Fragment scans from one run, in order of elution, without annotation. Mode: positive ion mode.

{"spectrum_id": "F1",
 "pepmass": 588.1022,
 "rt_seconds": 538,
 "productMz": [115.1113,173.1538,214.1537,233.1749,243.1750,272.1959,580.4241,580.7611,586.0993,586.4362],
 "i": [12.46,19.32,15.16,14.20,16.35,19.74,40.04,30.40,100.00,92.19]}

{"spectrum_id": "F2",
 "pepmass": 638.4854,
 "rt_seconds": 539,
 "productMz": [115.1111,117.0907,173.1542,233.1739,626.9751,627.4777,629.4514,635.4888,635.9911,636.4912],
 "i": [9.65,8.54,21.28,7.43,18.27,17.09,8.15,100.00,81.49,40.50]}

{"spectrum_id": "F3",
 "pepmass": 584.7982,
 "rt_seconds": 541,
 "productMz": [117.0905,173.1536,233.1743,578.7718,579.1060,580.4259,580.7603,581.0934,582.0760,582.4077],
 "i": [30.54,37.52,31.42,52.20,50.63,100.00,68.95,34.03,32.10,40.48]}

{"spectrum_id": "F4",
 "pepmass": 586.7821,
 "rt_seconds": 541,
 "productMz": [115.1108,173.1535,578.7733,579.1064,580.4249,580.7592,581.0923,582.0766,584.4473,584.7812],
 "i": [39.97,56.19,41.30,88.32,75.16,100.00,52.18,45.69,62.30,82.77]}

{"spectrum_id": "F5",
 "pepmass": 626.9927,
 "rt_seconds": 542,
 "productMz": [115.1118,117.0905,173.1534,231.1948,269.7180,298.7393,619.4544,624.7972,625.1301,625.4619],
 "i": [44.65,31.02,95.28,37.23,37.92,43.74,27.78,74.78,100.00,70.31]}

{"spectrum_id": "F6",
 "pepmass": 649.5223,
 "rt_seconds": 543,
 "productMz": [115.1123,117.0917,173.1531,175.1351,233.1729,641.4967,645.9575,646.4534,646.9592,647.4547],
 "i": [31.91,49.71,37.18,17.77,17.11,17.77,79.62,100.00,51.01,35.55]}

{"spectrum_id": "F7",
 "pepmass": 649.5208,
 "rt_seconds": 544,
 "productMz": [115.1105,117.0919,173.1535,233.1740,640.9894,641.4976,645.9534,646.4520,646.9535,647.4555],
 "i": [22.54,19.93,26.88,23.11,26.00,29.48,100.00,69.06,86.09,71.38]}

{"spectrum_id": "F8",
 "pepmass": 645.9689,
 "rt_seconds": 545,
 "productMz": [173.1536,233.1743,267.2326,637.4421,641.4951,641.9457,642.4513,642.8215,642.9493,644.1442],
 "i": [78.02,34.55,26.18,29.84,41.89,28.79,68.06,34.03,37.70,100.00]}

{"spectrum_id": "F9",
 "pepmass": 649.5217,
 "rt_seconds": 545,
 "productMz": [115.1110,117.0911,173.1520,640.9879,645.9523,646.1215,646.4529,646.9550,647.4549,647.9598],
 "i": [15.44,23.56,25.82,17.48,56.97,14.18,100.00,80.77,48.88,15.19]}

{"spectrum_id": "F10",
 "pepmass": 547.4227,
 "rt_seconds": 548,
 "productMz": [115.1103,173.1523,233.1750,243.1778,269.7168,272.1931,298.7362,327.7593,541.7351,542.0650],
 "i": [37.96,35.86,31.64,46.41,52.34,30.37,35.86,38.40,33.76,100.00]}

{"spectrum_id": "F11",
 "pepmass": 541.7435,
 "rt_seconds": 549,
 "productMz": [117.0901,173.1526,175.1333,214.1544,231.1927,233.1751,269.7206,284.2941,327.7604,330.2382],
 "i": [56.59,100.00,59.34,62.09,74.73,90.63,60.44,67.03,63.19,50.00]}

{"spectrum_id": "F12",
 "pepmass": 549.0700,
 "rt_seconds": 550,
 "productMz": [117.0900,173.1524,233.1743,243.1754,272.1964,541.7300,542.0675,543.3808,544.0498,547.4070],
 "i": [39.61,98.06,55.54,60.86,36.23,71.01,100.00,51.69,55.07,87.42]}

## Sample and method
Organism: Homo sapiens
MS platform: maXis
Preparation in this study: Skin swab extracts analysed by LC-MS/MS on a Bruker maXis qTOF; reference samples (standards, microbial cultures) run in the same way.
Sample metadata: material: skin swab
Study: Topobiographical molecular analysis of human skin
